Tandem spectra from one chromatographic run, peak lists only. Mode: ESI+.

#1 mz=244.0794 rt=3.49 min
114.0621 : 15%
116.9329 : 11%
118.9199 : 5%
136.9297 : 14%
137.0998 : 8%
148.0670 : 8%
158.9766 : 10%
170.0344 : 10%
181.0624 : 8%
191.9353 : 8%
194.9104 : 8%
198.1332 : 8%
228.1492 : 7%
241.9991 : 9%
244.0815 : 100%

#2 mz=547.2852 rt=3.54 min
112.0464 : 18%
129.1021 : 20%
138.0530 : 16%
169.0692 : 12%
172.1103 : 24%
199.1058 : 12%
204.1334 : 21%
210.1088 : 10%
227.0981 : 10%
253.1184 : 10%
259.1447 : 15%
451.2431 : 10%
484.2479 : 10%
504.2793 : 20%
530.2460 : 10%
545.2636 : 13%
545.3116 : 16%
547.2841 : 100%

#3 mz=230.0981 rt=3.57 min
100.0759 : 40%
110.0697 : 39%
112.0497 : 47%
127.0298 : 67%
127.0891 : 53%
142.0858 : 44%
147.1160 : 25%
150.9753 : 21%
152.0555 : 43%
155.0792 : 49%
156.0741 : 56%
163.1192 : 22%
171.0784 : 31%
173.0902 : 45%
186.1036 : 100%
196.0616 : 42%
213.0874 : 48%
228.0967 : 51%

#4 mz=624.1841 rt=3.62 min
122.0611 : 27%
136.0607 : 12%
137.0470 : 20%
143.1177 : 7%
169.0382 : 9%
173.0760 : 23%
175.0900 : 18%
209.0909 : 8%
214.9957 : 7%
362.0790 : 12%
370.0946 : 8%
406.0987 : 8%
521.1824 : 7%
580.1931 : 100%
581.1884 : 38%
582.2003 : 19%
583.1998 : 7%
622.2409 : 7%

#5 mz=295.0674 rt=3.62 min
96.9913 : 8%
129.1032 : 7%
134.9715 : 7%
136.9291 : 7%
141.0711 : 8%
148.0585 : 6%
159.0274 : 100%
171.0076 : 11%
179.0392 : 10%
180.0189 : 8%
181.9855 : 8%
206.9952 : 6%
216.9742 : 12%
225.0016 : 6%
228.9755 : 8%
234.9898 : 15%
240.0479 : 10%
270.9897 : 10%

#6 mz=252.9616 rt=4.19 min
91.9461 : 8%
98.0120 : 7%
144.0525 : 7%
187.9098 : 8%
194.9108 : 8%
195.9120 : 11%
198.9276 : 21%
199.9245 : 10%
200.9498 : 7%
213.9130 : 9%
216.9356 : 45%
230.9318 : 18%
232.0239 : 7%
234.9507 : 100%
235.9509 : 20%
236.9509 : 23%
237.9557 : 8%
252.9623 : 22%

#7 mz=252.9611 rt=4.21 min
163.9629 : 11%
172.9759 : 12%
180.9173 : 11%
191.9300 : 13%
195.9102 : 11%
197.9637 : 10%
198.9296 : 42%
199.9249 : 10%
208.9392 : 12%
212.9194 : 11%
216.9401 : 33%
230.9325 : 16%
234.9523 : 100%
235.9530 : 10%
236.9483 : 17%
239.9346 : 11%
248.9385 : 12%
252.9596 : 20%

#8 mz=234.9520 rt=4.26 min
140.9147 : 13%
146.9283 : 12%
150.9096 : 10%
158.9269 : 14%
168.9271 : 13%
170.9702 : 10%
174.9879 : 10%
176.9317 : 14%
192.9590 : 10%
194.9618 : 13%
198.9310 : 82%
199.9291 : 14%
200.9480 : 19%
201.9496 : 13%
213.9234 : 17%
216.9430 : 43%
230.9320 : 13%
234.9534 : 100%

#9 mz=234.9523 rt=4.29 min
167.9157 : 9%
168.9245 : 12%
168.9983 : 13%
170.9275 : 11%
173.9308 : 9%
174.9870 : 14%
178.9020 : 15%
180.9222 : 13%
194.9130 : 12%
198.9315 : 47%
200.9416 : 27%
202.9451 : 11%
212.9680 : 12%
213.9187 : 12%
216.9433 : 58%
217.9376 : 13%
232.9306 : 11%
234.9516 : 100%

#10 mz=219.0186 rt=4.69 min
92.9758 : 12%
100.9888 : 34%
110.9761 : 66%
128.9862 : 100%
131.0163 : 19%
137.9901 : 19%
146.9954 : 61%
156.0022 : 33%
157.0379 : 15%
160.0017 : 21%
165.0063 : 75%
167.0007 : 14%
169.0076 : 29%
173.0140 : 20%
174.0122 : 12%
183.0106 : 19%
192.0120 : 30%
219.0201 : 17%

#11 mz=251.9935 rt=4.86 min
120.9501 : 12%
128.9867 : 18%
133.0092 : 33%
134.9817 : 17%
135.9797 : 14%
146.9940 : 12%
156.9765 : 31%
162.9752 : 14%
169.0078 : 12%
174.9614 : 13%
180.9832 : 20%
192.9762 : 26%
198.9295 : 47%
205.0239 : 24%
210.9871 : 42%
216.9435 : 31%
228.9964 : 19%
234.9516 : 100%

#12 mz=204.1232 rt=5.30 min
100.9902 : 9%
110.9771 : 9%
115.0006 : 13%
124.0406 : 9%
129.0788 : 8%
133.0068 : 9%
134.9433 : 9%
144.0989 : 18%
145.0510 : 16%
145.9538 : 9%
146.9981 : 14%
149.9731 : 11%
153.0394 : 9%
162.9724 : 12%
175.9782 : 8%
182.9777 : 12%
184.9701 : 19%
204.1228 : 100%

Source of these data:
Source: Homo sapiens
Instrument: maXis
Study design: Metabolomics of human cystic fibrosis lung tissue samples analysed by mass spectrometry.
Sample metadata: clinical group: cystic fibrosis; method: maXis instrument; material: lung tissue
Study: CysticFibrosis LungTissue
